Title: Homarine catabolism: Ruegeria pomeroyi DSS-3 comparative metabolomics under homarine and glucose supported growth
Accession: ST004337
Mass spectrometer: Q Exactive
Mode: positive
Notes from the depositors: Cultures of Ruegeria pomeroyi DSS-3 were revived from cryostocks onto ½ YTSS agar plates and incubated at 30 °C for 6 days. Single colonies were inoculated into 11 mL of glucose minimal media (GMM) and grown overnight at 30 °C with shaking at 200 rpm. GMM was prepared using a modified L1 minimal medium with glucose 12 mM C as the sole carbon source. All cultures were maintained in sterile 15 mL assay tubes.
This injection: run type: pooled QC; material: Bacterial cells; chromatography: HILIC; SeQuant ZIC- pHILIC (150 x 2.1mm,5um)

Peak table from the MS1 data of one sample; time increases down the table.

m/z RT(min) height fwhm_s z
79.0424 6.01 3.6e4 5 -
141.0429 6.03 1.4e5 19 -
96.0449 6.03 9.4e4 30 -
274.2740 6.03 5.0e4 114 -
80.0501 6.04 1.1e5 23 -
281.1405 6.04 5.7e4 13 -
140.6395 6.06 1.3e5 22 -
141.5100 6.06 1.0e5 10 -
536.1654 6.06 8.1e4 28 -
98.0879 6.06 7.1e4 22 -
96.0767 6.06 6.8e4 26 -
568.2961 6.06 5.2e4 15 -
74.0608 6.07 1.2e5 53 -
226.1591 6.07 5.3e4 26 -
196.1082 6.10 1.0e5 17 -
298.1144 6.10 5.0e4 19 -
123.7653 6.10 4.2e4 6 -
339.2643 6.12 4.8e4 18 -
104.0373 6.12 3.2e4 21 -
277.1992 6.13 1.6e5 72 -
343.2956 6.13 8.9e4 30 -
226.8705 6.13 5.9e4 8 -
316.2848 6.13 4.5e4 9 -
256.2636 6.13 4.4e4 8 -
141.5100 6.15 9.3e4 6 -
105.0451 6.15 7.8e4 33 -
116.1073 6.15 7.3e4 15 -
226.1802 6.15 5.3e4 52 -
384.3585 6.15 4.6e4 46 -
123.8103 6.15 3.3e4 6 -
91.0296 6.16 1.3e5 296 -
212.1436 6.16 5.9e4 48 -
67.0424 6.16 4.7e4 19 -
140.1433 6.16 3.1e4 9 -
151.1312 6.18 5.8e4 10 -
313.1757 6.18 5.3e4 32 -
277.0949 6.18 5.1e4 94 -
391.9603 6.18 3.7e4 24 -
134.0967 6.18 2.9e4 11 -
469.9381 6.20 4.3e4 11 -
88.0763 6.23 1.5e5 79 -
96.0449 6.23 5.7e4 7 -
158.1178 6.24 5.0e4 34 -
148.1122 6.24 4.0e4 23 -
186.1852 6.24 3.7e4 7 -
189.0734 6.24 3.3e4 12 -
311.2330 6.24 2.7e4 7 -
61.0485 6.24 1.9e4 18 -
135.1017 6.24 1.8e4 9 -
195.0273 6.26 6.8e4 28 -
137.1074 6.26 3.5e4 33 -
537.1660 6.26 2.6e4 16 -
371.3634 6.26 2.4e4 16 -
493.3271 6.26 1.9e4 23 -
244.1180 6.28 2.1e4 11 -
275.1752 6.28 1.9e4 25 -
110.0717 6.29 1.4e5 4 -
140.0820 6.29 1.3e5 4 -
84.0562 6.29 1.0e5 4 -
123.0667 6.29 9.3e4 3 -
136.0871 6.29 9.1e4 4 -
149.0823 6.29 7.1e4 6 -
113.0713 6.29 6.6e4 19 -
152.0819 6.29 5.7e4 4 -
145.0971 6.29 5.5e4 11 -
154.0974 6.29 5.1e4 4 -
117.0661 6.29 4.6e4 6 -
108.0560 6.29 4.6e4 4 -
150.1027 6.29 3.4e4 6 -
138.1026 6.29 2.9e4 5 -
538.1631 6.29 2.1e4 16 -
148.0605 6.29 1.9e4 20 -
93.0452 6.31 3.0e4 11 -
398.3742 6.34 3.0e4 16 -
228.2323 6.36 2.0e4 59 -
334.3103 6.36 1.9e4 24 -
286.2378 6.36 1.6e4 32 -
225.1233 6.36 1.5e4 26 -
162.1108 6.37 1.9e4 15 -
133.0635 6.39 3.0e4 13 -
416.0281 6.39 1.5e4 14 -
478.8651 6.40 2.0e4 15 -
182.1177 6.42 1.7e4 52 -
153.0911 6.42 1.6e4 19 -
174.1126 6.43 1.5e4 54 -
139.0503 6.45 3.1e4 19 -
183.0742 6.45 1.7e4 15 -
258.2793 6.45 1.6e4 32 -
155.1179 6.47 2.2e4 63 -
198.1126 6.48 1.6e4 17 -
186.2217 6.50 2.0e4 37 -
105.0744 6.51 1.5e5 33 -
142.0863 6.51 2.0e4 49 -
188.1282 6.51 2.0e4 42 -
133.0633 6.56 2.8e4 16 -
92.0712 6.56 1.5e4 9 -
195.1236 6.58 1.6e5 4 -
204.1242 6.58 1.6e5 4 -
131.0816 6.58 1.6e5 7 -
141.0659 6.58 1.5e5 4 -
195.0878 6.58 1.5e5 6 -
96.0561 6.58 1.5e5 4 -
145.0972 6.58 1.4e5 4 -
135.0666 6.58 1.3e5 5 -
99.0921 6.58 1.3e5 4 -
123.0555 6.58 1.3e5 6 -
182.1037 6.58 1.2e5 5 -
168.0768 6.58 1.2e5 5 -
107.0607 6.58 1.2e5 4 -
74.0608 6.58 1.1e5 53 -
111.0668 6.58 1.1e5 4 -
121.0763 6.58 1.0e5 4 -
129.1024 6.58 1.0e5 6 -
120.0558 6.58 8.7e4 4 -
143.0813 6.58 8.6e4 4 -
144.0768 6.58 7.8e4 4 -
157.0973 6.58 7.6e4 4 -
111.0799 6.58 7.3e4 5 -
244.1191 6.58 7.2e4 6 -
156.1133 6.58 6.7e4 5 -
93.0453 6.58 6.6e4 4 -
127.0504 6.58 6.5e4 5 -
133.0762 6.58 6.5e4 4 -
127.0616 6.58 6.1e4 4 -
85.0403 6.58 6.1e4 4 -
262.1422 6.58 6.1e4 5 -
217.1081 6.58 5.5e4 4 -
117.1025 6.58 5.2e4 5 -
228.1239 6.58 5.1e4 5 -
198.1237 6.58 4.5e4 4 -
240.1091 6.58 4.1e4 9 -
200.1336 6.58 3.5e4 5 -
257.1500 6.58 3.5e4 16 -
231.1237 6.58 3.1e4 6 -
226.1080 6.58 2.9e4 4 -
82.0658 6.58 2.8e4 7 -
72.0451 6.58 2.8e4 14 -
132.0558 6.58 2.7e4 6 -
194.1288 6.58 2.7e4 5 -
303.1667 6.58 2.6e4 8 -
96.0813 6.60 2.6e4 80 -
243.2068 6.61 2.3e4 42 -
194.0674 6.61 1.9e4 22 -
332.1623 6.63 2.2e4 46 -
138.0662 6.69 1.7e5 4 -
117.1025 6.69 1.7e5 5 -
568.2968 6.69 1.7e5 4 -
139.0867 6.69 1.6e5 4 -
111.0556 6.69 1.5e5 4 -
108.0560 6.69 1.5e5 5 -
129.0660 6.69 1.4e5 4 -
182.1037 6.69 1.3e5 6 -
109.0764 6.69 1.3e5 4 -
195.1233 6.69 1.3e5 4 -
176.0927 6.69 1.3e5 4 -
157.0972 6.69 1.1e5 4 -
195.0878 6.69 1.1e5 5 -
132.0769 6.69 1.0e5 7 -
138.0550 6.69 1.0e5 4 -
148.0869 6.69 1.0e5 8 -
88.0511 6.69 9.6e4 11 -
130.0612 6.69 9.6e4 4 -
232.1194 6.69 9.5e4 4 -
204.1241 6.69 9.4e4 4 -
176.1394 6.69 8.6e4 4 -
105.0668 6.69 8.4e4 6 -
100.0398 6.69 8.3e4 4 -
233.1137 6.69 8.2e4 6 -
113.1077 6.69 7.2e4 4 -
69.0455 6.69 7.0e4 5 -
202.1803 6.69 6.8e4 4 -
170.1288 6.69 6.8e4 4 -
198.1236 6.69 5.9e4 5 -
159.0764 6.69 5.8e4 4 -
96.0561 6.69 5.6e4 5 -
114.0553 6.69 5.6e4 4 -
262.1421 6.69 5.3e4 5 -
169.0972 6.69 4.7e4 6 -
168.1235 6.69 3.7e4 7 -
315.3007 6.71 4.9e4 106 -
183.1018 6.72 1.7e4 15 -
133.0635 6.74 2.1e4 7 -
159.0278 6.76 1.2e5 20 -
175.0018 6.76 1.9e4 21 -
240.1706 6.76 1.6e4 17 -
144.1384 6.79 2.0e4 26 -
209.0688 6.79 1.6e4 27 -
170.0926 6.81 2.5e4 6 -
141.0769 6.81 1.8e4 10 -
156.1132 6.81 1.8e4 14 -
164.0930 6.81 1.7e4 14 -
166.0976 6.81 1.6e4 7 -
170.1004 6.82 1.9e4 57 -
133.0633 6.84 1.9e4 4 -
216.0493 6.84 1.6e4 15 -
304.2482 6.84 1.5e4 28 -
139.0503 6.87 3.4e4 11 -
186.1125 6.87 1.8e4 42 -
189.1234 6.90 1.9e4 29 -
148.0969 6.93 1.7e5 19 1
